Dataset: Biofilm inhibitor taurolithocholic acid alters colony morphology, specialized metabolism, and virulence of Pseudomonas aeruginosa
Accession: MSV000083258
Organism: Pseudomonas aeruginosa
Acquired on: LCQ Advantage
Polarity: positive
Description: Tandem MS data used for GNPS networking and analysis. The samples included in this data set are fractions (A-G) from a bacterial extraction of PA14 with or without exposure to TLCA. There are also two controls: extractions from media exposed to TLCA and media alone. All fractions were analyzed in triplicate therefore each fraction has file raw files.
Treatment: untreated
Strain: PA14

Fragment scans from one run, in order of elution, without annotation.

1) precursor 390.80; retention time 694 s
129.94 Th / 2
148.96 Th / 100
149.87 Th / 3
166.10 Th / 6
166.78 Th / 63
260.46 Th / 22
276.65 Th / 2
278.71 Th / 88
345.86 Th / 9
359.48 Th / 4
382.38 Th / 4

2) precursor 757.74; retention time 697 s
264.80 Th / 18
266.82 Th / 26
268.49 Th / 7
280.92 Th / 3
282.86 Th / 4
284.87 Th / 3
298.48 Th / 100
312.65 Th / 4
340.86 Th / 6
342.16 Th / 4
344.40 Th / 2
357.10 Th / 2
358.43 Th / 24
381.82 Th / 5
428.73 Th / 19
430.43 Th / 3
486.96 Th / 6
502.40 Th / 7
513.04 Th / 6
531.25 Th / 5
588.20 Th / 3
591.29 Th / 6
628.83 Th / 11

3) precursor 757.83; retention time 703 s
220.73 Th / 4
243.65 Th / 5
281.11 Th / 13
282.36 Th / 15
296.53 Th / 23
298.49 Th / 100
312.19 Th / 6
327.11 Th / 5
342.07 Th / 2
354.79 Th / 10
357.38 Th / 15
358.52 Th / 4
372.44 Th / 11
373.17 Th / 13
412.96 Th / 10
414.78 Th / 17
428.76 Th / 10
502.70 Th / 62
588.26 Th / 17
595.24 Th / 16
617.66 Th / 16
643.23 Th / 9
661.26 Th / 16
690.49 Th / 12
724.33 Th / 17
725.21 Th / 7
739.95 Th / 7
743.89 Th / 21

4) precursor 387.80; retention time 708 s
183.44 Th / 3
270.88 Th / 3
283.07 Th / 2
287.81 Th / 3
298.92 Th / 3
341.73 Th / 7
342.88 Th / 62
343.84 Th / 100
356.07 Th / 4
365.87 Th / 16
374.73 Th / 4
379.00 Th / 7

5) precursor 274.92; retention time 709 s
93.89 Th / 11
106.84 Th / 12
123.79 Th / 3
124.86 Th / 11
133.85 Th / 28
145.83 Th / 9
148.88 Th / 12
160.06 Th / 3
172.97 Th / 13
176.01 Th / 4
177.00 Th / 84
178.66 Th / 2
188.23 Th / 2
197.89 Th / 7
211.97 Th / 6
213.04 Th / 5
214.05 Th / 4
228.77 Th / 10
229.86 Th / 6
240.04 Th / 31
256.99 Th / 100
258.01 Th / 57
260.39 Th / 3
272.39 Th / 4

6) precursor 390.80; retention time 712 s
149.03 Th / 100
166.04 Th / 6
166.75 Th / 47
260.46 Th / 15
278.65 Th / 56
288.90 Th / 4
296.90 Th / 3
297.85 Th / 3
345.90 Th / 7

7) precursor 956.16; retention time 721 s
350.91 Th / 18
529.05 Th / 51
553.10 Th / 58
565.23 Th / 17
596.21 Th / 31
616.09 Th / 11
638.21 Th / 68
655.99 Th / 10
663.82 Th / 38
678.30 Th / 5
700.03 Th / 100
725.90 Th / 65
781.83 Th / 41
853.33 Th / 29
882.70 Th / 45
883.53 Th / 17
884.64 Th / 20
887.72 Th / 22
902.32 Th / 46
906.36 Th / 84
922.40 Th / 58
925.60 Th / 16
928.78 Th / 69

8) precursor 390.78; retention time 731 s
112.68 Th / 4
148.99 Th / 100
166.68 Th / 38
260.33 Th / 13
277.74 Th / 3
278.74 Th / 79
315.95 Th / 2
344.94 Th / 4
345.99 Th / 4
359.21 Th / 2
360.94 Th / 5
373.77 Th / 2

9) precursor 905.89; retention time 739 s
264.81 Th / 9
324.99 Th / 12
341.15 Th / 20
342.06 Th / 23
344.35 Th / 5
354.78 Th / 49
356.43 Th / 5
358.38 Th / 100
372.64 Th / 12
386.08 Th / 7
415.02 Th / 6
428.65 Th / 73
460.77 Th / 38
589.19 Th / 13
601.12 Th / 10
633.03 Th / 24
653.05 Th / 31
654.13 Th / 15
714.61 Th / 53
744.94 Th / 15
758.70 Th / 32
811.75 Th / 23
841.35 Th / 14
849.53 Th / 25
860.15 Th / 20
874.42 Th / 15
888.81 Th / 7
904.36 Th / 20

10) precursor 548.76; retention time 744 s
179.67 Th / 24
187.77 Th / 16
202.05 Th / 64
216.94 Th / 17
220.83 Th / 52
254.08 Th / 50
260.88 Th / 40
265.66 Th / 42
316.35 Th / 27
320.14 Th / 35
321.41 Th / 40
348.50 Th / 45
370.96 Th / 42
379.01 Th / 35
440.80 Th / 41
444.65 Th / 16
447.82 Th / 81
453.62 Th / 22
456.31 Th / 32
458.09 Th / 100
492.93 Th / 32
516.30 Th / 34
519.10 Th / 19
531.23 Th / 33
538.64 Th / 56
540.19 Th / 50
542.11 Th / 48
545.51 Th / 26

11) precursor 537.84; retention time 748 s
161.83 Th / 38
176.52 Th / 24
183.75 Th / 32
192.40 Th / 36
200.43 Th / 20
213.93 Th / 59
230.09 Th / 36
233.25 Th / 28
243.04 Th / 36
249.84 Th / 27
250.54 Th / 100
263.77 Th / 54
269.34 Th / 66
273.66 Th / 53
284.47 Th / 36
287.45 Th / 37
293.88 Th / 27
321.21 Th / 36
331.26 Th / 41
354.83 Th / 27
379.47 Th / 33
411.49 Th / 59
413.20 Th / 55
448.76 Th / 29
509.58 Th / 22
520.60 Th / 73
525.03 Th / 51
529.03 Th / 22

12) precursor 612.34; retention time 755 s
195.92 Th / 17
218.29 Th / 11
220.89 Th / 34
227.86 Th / 43
236.76 Th / 18
248.77 Th / 15
252.10 Th / 29
280.83 Th / 18
284.57 Th / 13
287.25 Th / 38
308.84 Th / 10
309.48 Th / 14
340.44 Th / 18
360.52 Th / 10
366.92 Th / 31
408.55 Th / 17
427.72 Th / 33
465.00 Th / 23
466.16 Th / 12
498.17 Th / 17
500.45 Th / 18
511.04 Th / 100
565.50 Th / 10
575.49 Th / 49
591.08 Th / 21
593.11 Th / 16
594.89 Th / 21
603.58 Th / 33
